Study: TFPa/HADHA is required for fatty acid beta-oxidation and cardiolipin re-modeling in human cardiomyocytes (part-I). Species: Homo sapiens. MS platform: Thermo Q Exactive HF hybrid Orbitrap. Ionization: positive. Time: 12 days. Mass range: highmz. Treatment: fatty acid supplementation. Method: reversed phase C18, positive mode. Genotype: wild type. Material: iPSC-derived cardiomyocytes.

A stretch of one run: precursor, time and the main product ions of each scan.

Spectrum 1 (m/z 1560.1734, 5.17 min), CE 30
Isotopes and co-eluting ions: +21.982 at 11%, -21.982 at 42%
MZ           abundance
71.0730      1
86.0964      11
104.1070     2
124.9998     5
184.0734     100
198.0888     1
768.5898     14
792.5895     7
1560.1730    3

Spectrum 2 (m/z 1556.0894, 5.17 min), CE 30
MZ           abundance
81.0700      9
83.0859      2
86.0962      23
95.0857      8
109.1006     3
124.9996     4
146.9819     19
184.0734     94
185.0770     10
186.0775     4
189.1798     3
190.7249     3
304.2214     9
377.4381     2
389.8086     2
400.6109     2
423.3750     2
601.5185     100
629.5538     8
631.5046     4
705.4874     3
710.8637     3
731.5001     10
742.5593     5
755.4971     18
764.5553     4
790.5672     14
814.5708     28

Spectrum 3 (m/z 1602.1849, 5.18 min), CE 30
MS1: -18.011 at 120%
MZ           abundance
86.0965      12
124.9999     5
146.9817     2
184.0734     100
198.0886     1
304.1921     1
792.5897     11
810.5999     12
1602.1720    5

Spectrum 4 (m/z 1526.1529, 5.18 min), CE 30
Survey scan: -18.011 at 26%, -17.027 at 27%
MZ           abundance
86.0965      10
125.0000     6
184.0734     100
185.0768     6
304.1988     3
742.5742     2
743.5798     1
768.5817     3
769.5884     3
784.5794     4
785.5884     5

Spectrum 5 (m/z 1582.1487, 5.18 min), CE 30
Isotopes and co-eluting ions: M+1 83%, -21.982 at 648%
MZ           abundance
70.6851      2
71.0729      2
86.0966      26
124.9997     3
129.8492     2
133.1308     2
146.9820     19
150.0313     2
162.9007     2
165.5185     2
172.3295     2
184.0735     100
185.0764     7
188.8267     2
198.0879     2
304.2112     12
409.6022     2
432.7985     2
607.5052     9
631.5039     3
712.1396     3
731.5002     14
755.4962     9
768.5870     11
790.5722     25
814.5670     18
1582.1385    4

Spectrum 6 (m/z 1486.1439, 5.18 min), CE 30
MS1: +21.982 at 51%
MZ           abundance
86.0966      11
98.9842      1
104.1070     1
125.0005     4
184.0733     100
185.0765     6
304.2035     5
304.2388     1
350.1391     1
422.8047     1
601.5213     2
602.5248     2
718.5734     7
742.5720     4
743.5762     6
744.5751     2
768.5901     6
926.4879     1
1075.7112    1
1380.0391    1
1486.1290    5

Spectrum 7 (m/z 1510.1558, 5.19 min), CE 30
MZ           abundance
71.0731      1
86.0964      10
104.1071     1
124.9999     6
184.0733     100
198.0894     1
742.5746     7
768.5897     14
1510.1511    4

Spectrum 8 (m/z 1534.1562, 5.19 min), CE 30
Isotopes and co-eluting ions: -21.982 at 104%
MZ           abundance
71.0730      1
86.0965      11
98.9844      1
104.1067     1
124.9998     6
146.9820     2
184.0734     100
198.0889     1
304.2159     2
742.5720     5
766.5729     4
768.5904     7
791.5773     2
792.5889     7
1534.1483    4

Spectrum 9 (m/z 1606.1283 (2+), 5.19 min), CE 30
MZ           abundance
72.0943      2
78.1313      2
81.8437      2
86.0963      16
123.8158     2
138.3536     3
146.9819     6
184.0734     100
185.0771     6
210.1192     3
304.2031     12
431.8838     3
552.3795     3
710.8777     4
731.4891     3
732.5013     4
791.5639     5
792.5768     9
810.6144     3
1879.8491    3

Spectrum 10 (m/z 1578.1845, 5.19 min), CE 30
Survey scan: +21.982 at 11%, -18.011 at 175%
MZ           abundance
86.0965      10
98.9846      1
104.1070     2
125.0000     5
184.0734     100
185.0761     1
198.0892     1
304.2272     1
764.5447     1
768.5913     14
784.5805     1
794.6060     2
810.5994     9
1578.1813    7

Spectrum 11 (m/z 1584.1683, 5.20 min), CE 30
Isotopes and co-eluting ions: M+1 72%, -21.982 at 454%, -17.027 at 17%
MZ           abundance
71.0856      2
78.8627      2
85.1010      2
86.0964      22
90.8636      2
93.4539      2
101.9211     2
125.0001     4
132.6647     2
146.9822     11
184.0734     100
198.0894     3
304.1953     10
533.2520     2
594.7502     2
731.5026     4
757.5111     2
790.5798     6
792.5845     14
816.5859     7

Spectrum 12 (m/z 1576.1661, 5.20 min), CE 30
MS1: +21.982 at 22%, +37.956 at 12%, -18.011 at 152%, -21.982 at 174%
MZ           abundance
85.4436      1
86.0965      17
124.9996     5
146.9818     3
184.0734     100
198.0893     1
207.9301     1
304.1970     5
712.2659     1
713.6809     1
765.5414     1
766.5807     2
777.4544     1
784.5790     6
786.5248     1
790.5754     2
792.5842     8
808.5778     2
810.5950     2
1412.2194    1
1576.1450    4

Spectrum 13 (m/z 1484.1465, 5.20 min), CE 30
MZ           abundance
86.0963      8
104.1069     1
124.9998     4
184.0734     100
198.0881     1
304.2160     5
507.0466     1
601.5176     1
710.8555     1
742.5711     15
768.5786     1
1484.1453    2

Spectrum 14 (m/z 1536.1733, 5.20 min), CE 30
MZ           abundance
71.0730      1
86.0965      11
104.1071     2
124.9999     7
184.0734     100
198.0889     2
768.5901     17
794.6060     2
1536.1726    4

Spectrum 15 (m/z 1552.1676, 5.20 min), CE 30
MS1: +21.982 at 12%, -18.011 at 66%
MZ           abundance
86.0965      11
104.1069     2
125.0001     5
184.0734     100
304.1978     2
742.5715     2
768.5910     10
784.5869     5
810.5975     2
1552.1628    5

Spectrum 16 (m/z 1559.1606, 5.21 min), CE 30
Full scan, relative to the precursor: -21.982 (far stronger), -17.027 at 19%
MZ           abundance
77.3787      5
85.1013      5
86.0966      34
101.4240     5
102.5468     5
144.1107     5
146.9820     22
184.0734     100
304.2019     23
607.5048     10
608.5109     7
612.3437     6
710.8871     7
731.4960     29
732.4955     28
773.8405     6
790.5693     58
791.5775     54
816.5848     8
1386.0848    5

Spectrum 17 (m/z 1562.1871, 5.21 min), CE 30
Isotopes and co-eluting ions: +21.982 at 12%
MZ           abundance
71.0729      1
86.0965      11
98.9841      1
104.1070     2
124.9999     5
184.0734     100
185.0768     1
198.0890     2
768.5903     9
794.6058     9
1562.1820    4

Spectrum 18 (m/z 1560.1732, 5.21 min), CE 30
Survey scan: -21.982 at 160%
MZ           abundance
86.0965      11
125.0002     5
184.0734     100
198.0892     1
304.2085     4
768.5897     11
792.5947     5
794.6044     1

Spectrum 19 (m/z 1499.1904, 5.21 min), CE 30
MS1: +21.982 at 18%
MZ           abundance
71.0731      1
86.0965      11
98.9840      1
104.1070     2
125.0000     5
184.0734     100
731.6057     4
768.5889     9
1499.2097    2

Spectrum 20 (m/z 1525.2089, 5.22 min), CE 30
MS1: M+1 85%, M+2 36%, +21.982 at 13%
MZ           abundance
71.0730      1
86.0965      11
98.9842      1
104.1071     2
125.0000     6
184.0734     100
185.0762     1
731.6066     3
794.6055     9
1525.2267    2

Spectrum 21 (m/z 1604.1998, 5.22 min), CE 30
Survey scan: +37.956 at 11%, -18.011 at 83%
MZ           abundance
71.0729      1
86.0965      13
98.9841      1
104.1069     2
124.9998     6
184.0734     100
198.0894     2
304.1923     1
794.6038     14
810.5986     7
1604.1929    4

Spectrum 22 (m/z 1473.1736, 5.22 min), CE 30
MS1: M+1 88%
MZ           abundance
86.0966      9
104.1073     2
124.9996     4
184.0735     100
304.2266     3
710.8937     1
731.6064     8
742.5791     9
925.6422     2
1473.1636    3

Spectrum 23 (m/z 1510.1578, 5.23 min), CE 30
MZ           abundance
86.0965      12
104.1070     1
124.9995     5
184.0734     100
304.1972     3
742.5764     5
768.5952     9

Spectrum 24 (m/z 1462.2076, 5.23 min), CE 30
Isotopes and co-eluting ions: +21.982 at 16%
MZ           abundance
71.0731      1
86.0966      8
104.1068     1
124.9999     5
184.0735     100
304.2253     1
731.6072     10
914.6718     1
1462.2009    3

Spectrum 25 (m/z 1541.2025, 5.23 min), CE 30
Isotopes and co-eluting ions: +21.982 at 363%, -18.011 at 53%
MZ           abundance
71.0731      1
86.0965      10
98.9844      1
104.1073     2
124.9998     5
146.9818     1
184.0734     100
731.6075     6
758.5145     1
810.6008     9
816.5803     2
817.5947     1
993.6634     2
1541.1970    4

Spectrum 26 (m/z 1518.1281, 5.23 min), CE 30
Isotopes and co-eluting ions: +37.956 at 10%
MZ           abundance
86.0964      8
104.1068     1
124.9996     3
184.0734     100
185.0772     7
304.1927     1
304.2301     1
753.5845     2
794.6033     10
795.6119     11

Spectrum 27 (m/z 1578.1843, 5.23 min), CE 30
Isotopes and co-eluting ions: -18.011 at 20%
MZ           abundance
71.0730      1
86.0965      10
104.1073     2
124.9999     5
184.0734     100
185.0768     1
198.0897     2
304.2078     1
768.5919     6
784.5858     4
794.6053     7
810.6012     4
1578.1848    4

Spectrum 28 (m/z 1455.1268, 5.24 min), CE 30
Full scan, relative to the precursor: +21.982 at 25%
MZ           abundance
86.0965      7
125.0000     3
184.0734     100
304.2039     1
731.6054     11

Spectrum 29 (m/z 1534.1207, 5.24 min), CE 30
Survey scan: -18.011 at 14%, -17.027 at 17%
MZ           abundance
86.0965      8
124.9999     4
184.0734     100
304.2190     2
810.6010     20

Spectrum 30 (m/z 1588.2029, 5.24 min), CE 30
MZ           abundance
86.0965      11
98.9842      1
104.1070     2
124.9998     6
184.0734     100
198.0889     1
304.2217     1
794.6054     17
1588.2026    4

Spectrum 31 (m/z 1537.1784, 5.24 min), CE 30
MZ           abundance
86.0965      9
124.9999     5
184.0735     100
185.0769     12
186.0781     3
304.1987     5
713.4363     1
769.5864     1
794.6042     1
795.6104     2
811.6039     4
812.6082     4
813.6035     1
1537.1692    1

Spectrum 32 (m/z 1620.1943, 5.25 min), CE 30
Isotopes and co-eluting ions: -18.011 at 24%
MZ           abundance
86.0965      10
104.1069     1
125.0000     5
184.0734     100
185.0768     6
198.0900     1
810.6011     11
811.6043     12

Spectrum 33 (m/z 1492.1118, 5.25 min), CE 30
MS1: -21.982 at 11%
MZ           abundance
86.0965      11
124.9997     4
167.9797     1
184.0734     100
304.2080     4
626.5204     2
627.5236     4
710.9225     1
768.4586     4
768.6093     15

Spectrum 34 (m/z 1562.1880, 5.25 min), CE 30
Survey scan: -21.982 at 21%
MZ           abundance
81.0701      1
86.0964      10
104.1071     1
124.9998     4
133.1013     1
184.0734     100
185.0771     6
304.2143     5
361.2737     6
364.2613     3
478.6305     1
712.3781     1
753.5831     1
768.5887     4
769.5891     3
794.6028     5
795.6146     6

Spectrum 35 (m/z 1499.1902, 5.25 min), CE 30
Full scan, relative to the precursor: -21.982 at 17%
MZ           abundance
86.0963      9
121.9309     1
124.9999     6
184.0735     100
304.1960     4
712.4484     1
731.6027     4
768.5873     7

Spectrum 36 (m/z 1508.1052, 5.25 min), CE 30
MZ           abundance
86.0965      8
124.9996     4
184.0734     100
304.2245     2
784.5833     23

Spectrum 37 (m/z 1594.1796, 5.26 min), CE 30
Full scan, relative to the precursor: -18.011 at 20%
MZ           abundance
86.0964      12
98.9840      1
104.1069     2
124.9998     7
184.0734     100
185.0768     6
198.0894     1
304.2130     2
784.5823     4
785.5893     4
810.5993     5
811.6021     5

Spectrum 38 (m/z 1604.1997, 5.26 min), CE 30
MZ           abundance
71.0729      1
86.0965      11
98.9843      1
104.1069     1
124.9999     6
184.0734     100
185.0769     6
198.0889     1
304.2102     2
794.6071     8
795.6105     7
810.5978     4
811.6051     5

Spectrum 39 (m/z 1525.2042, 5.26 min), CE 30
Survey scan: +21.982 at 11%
MZ           abundance
86.0965      8
104.1072     2
124.9999     5
184.0734     100
304.2155     2
731.6048     5
794.6055     13
1525.1995    4

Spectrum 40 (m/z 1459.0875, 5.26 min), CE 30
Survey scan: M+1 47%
MZ           abundance
86.0965      7
124.9999     4
184.0734     100
185.0770     8
734.5696     12
735.5720     12

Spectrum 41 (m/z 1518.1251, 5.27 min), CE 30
MZ           abundance
86.0965      9
104.1068     1
124.9998     5
184.0733     100
185.0770     7
304.2244     1
734.5662     2
735.5724     1
784.5886     1
785.5861     2
794.6068     6
795.6093     7

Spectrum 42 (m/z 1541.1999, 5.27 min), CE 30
MZ           abundance
71.0730      1
86.0965      11
98.9844      1
104.1071     2
124.9999     6
184.0734     100
198.0891     1
731.6066     6
810.6017     9
993.6667     2
1541.1937    4

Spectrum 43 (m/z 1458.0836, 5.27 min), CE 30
MZ           abundance
86.0964      8
124.9999     4
184.0734     100
185.0769     1
734.5695     17

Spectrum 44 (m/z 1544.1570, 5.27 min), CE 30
MZ           abundance
71.0730      1
86.0964      10
98.9841      1
104.1070     2
124.9998     6
184.0733     100
198.0889     2
734.5688     10
810.5999     11
1544.1633    7

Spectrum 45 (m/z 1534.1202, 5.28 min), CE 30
MZ           abundance
86.0964      8
124.9999     4
184.0734     100
304.2090     1
810.6004     21

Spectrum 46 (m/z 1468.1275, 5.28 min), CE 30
MZ           abundance
86.0964      9
104.1070     1
124.9998     4
184.0733     100
198.0889     1
734.5690     20
1468.1310    7

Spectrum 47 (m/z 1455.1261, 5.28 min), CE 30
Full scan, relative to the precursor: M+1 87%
MZ           abundance
86.0965      6
124.9998     3
184.0734     100
304.2253     1
731.6072     11

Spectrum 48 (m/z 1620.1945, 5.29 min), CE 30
MZ           abundance
71.0730      1
86.0965      10
104.1070     1
124.9999     5
184.0734     100
185.0769     6
304.2071     2
810.6003     8
811.6025     7

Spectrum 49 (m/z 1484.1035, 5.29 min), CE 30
MZ           abundance
86.0965      7
124.9999     4
184.0734     100
734.5695     18

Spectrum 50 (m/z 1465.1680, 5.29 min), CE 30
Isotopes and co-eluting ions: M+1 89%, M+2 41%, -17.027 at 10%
MZ           abundance
71.0731      1
86.0965      9
104.1070     2
125.0000     5
184.0734     100
198.0890     1
731.6061     5
734.5696     7
917.6342     2
1465.1714    4

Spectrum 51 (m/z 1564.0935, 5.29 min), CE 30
MZ           abundance
79.0544      9
81.0699      14
83.0853      5
91.0544      11
93.0700      11
95.0856      11
97.0645      5
105.0699     10
107.0855     8
109.1013     5
117.0695     5
119.0855     11
121.1012     8
129.0543     4
131.0853     6
133.1010     8
135.1165     4
184.0733     9
203.1794     7
266.2844     11
269.2285     3
279.2687     7
304.2239     3
361.2736     100
364.2614     56
583.5089     16
655.5676     29
724.5284     11
